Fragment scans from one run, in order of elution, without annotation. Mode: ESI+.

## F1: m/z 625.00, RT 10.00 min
324.326   999
371.163   743
531.353   509
201.047   477
279.094   457
278.248   434
290.248   394
319.223   370
84.960   354
105.070   335
548.294   319
98.962   298
339.160   297
526.282   291
570.310   272
258.129   271
100.076   249
327.247   242
592.321   213
529.364   208
548.798   200
504.269   194

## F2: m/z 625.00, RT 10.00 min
371.162   999
324.326   663
278.249   557
279.095   511
201.046   509
531.352   471
105.071   452
548.296   441
570.309   427
290.248   420
319.222   411
84.960   409
526.284   382
339.159   361
592.322   342
98.962   340
100.076   319
258.129   260
548.796   248
504.268   242
570.810   237
360.362   232

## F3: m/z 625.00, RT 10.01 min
371.163   999
201.046   512
279.094   494
278.248   433
570.308   410
105.070   396
592.323   363
290.248   360
319.221   357
531.351   341
84.960   329
548.296   329
526.282   290
98.962   276
258.128   268
100.076   265
339.159   248
575.377   241
324.326   233
570.812   214
614.336   196
592.822   190

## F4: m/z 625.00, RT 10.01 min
371.163   999
279.095   426
201.047   418
570.309   369
575.377   361
278.248   357
548.295   351
105.070   348
84.960   322
319.223   306
290.249   305
592.324   303
531.351   273
614.335   262
98.962   255
339.159   236
258.129   234
100.076   226
570.811   222
365.147   218
614.838   211
548.796   210

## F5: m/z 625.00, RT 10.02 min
371.163   999
278.248   355
279.094   354
575.378   334
201.047   311
592.322   298
570.310   289
105.070   284
319.223   272
290.249   264
84.960   258
614.336   255
98.962   210
100.077   193
548.294   192
365.146   185
339.158   181
258.128   165
592.822   159
614.836   158
227.201   155
548.797   153

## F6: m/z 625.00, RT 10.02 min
371.163   999
279.094   367
278.248   337
201.047   308
290.249   288
84.960   278
575.378   278
319.222   236
592.322   233
570.310   233
105.070   229
98.962   227
614.334   198
619.405   193
100.076   181
339.160   180
365.146   178
258.129   155
548.295   154
372.166   142
614.835   134
227.201   124

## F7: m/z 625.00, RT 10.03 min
371.163   999
279.095   377
278.249   317
201.047   301
290.248   234
84.960   214
619.403   213
575.379   210
319.223   201
98.962   196
100.076   179
372.167   173
105.071   155
365.146   151
614.334   145
339.159   138
570.308   136
592.321   131
614.838   129
124.088   125
321.239   109
260.143   106

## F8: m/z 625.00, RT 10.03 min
371.164   999
278.249   327
279.094   307
201.047   306
619.403   259
319.224   235
290.249   228
84.960   205
365.146   193
98.962   187
372.167   156
100.077   155
227.203   142
575.379   139
105.070   128
614.336   119
339.160   118
301.076   111
592.323   103
328.301   95
124.087   94
321.240   93

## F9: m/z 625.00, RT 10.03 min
371.163   999
279.094   299
201.047   298
619.402   276
278.248   262
290.248   233
84.960   215
98.962   214
319.221   212
365.147   190
100.076   155
372.167   155
227.201   120
301.077   113
360.364   92
321.238   89
575.376   88
124.087   82
328.302   81
339.156   81
105.070   80
592.322   77

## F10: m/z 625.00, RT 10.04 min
371.163   999
279.095   315
278.249   308
201.046   277
290.249   275
84.960   230
619.404   222
319.224   203
365.146   198
98.961   193
100.076   172
372.167   143
360.364   120
227.202   117
321.238   99
124.088   90
302.249   86
301.075   85
339.161   85
296.239   83
443.242   75
100.958   73

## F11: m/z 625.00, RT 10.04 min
371.163   999
279.094   335
201.047   309
278.248   286
290.248   265
84.960   212
319.224   187
100.076   183
98.962   178
365.146   159
619.405   157
372.167   140
301.077   122
360.363   117
227.199   101
443.242   97
328.302   96
302.247   81
296.239   79
330.316   79
310.255   78
124.088   78

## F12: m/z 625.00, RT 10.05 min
371.163   999
279.095   366
201.046   353
278.249   320
290.248   295
84.960   225
98.962   223
319.224   209
372.168   181
365.147   178
100.077   176
360.363   140
301.076   133
443.241   127
227.202   127
330.319   123
619.403   111
302.248   99
328.301   96
615.315   95
91.055   93
124.087   92

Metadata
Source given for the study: cover crops
Study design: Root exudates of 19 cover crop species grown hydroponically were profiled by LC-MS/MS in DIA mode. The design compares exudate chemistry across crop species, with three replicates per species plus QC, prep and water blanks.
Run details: material: root exudate; method: UPLC T3 column, positive mode, Q-TOF DIA; setting: hydroponic
Dataset: CoverCrop RootExudates LCMS/MS DIA
Keywords: cover crops, root exudates
Accession: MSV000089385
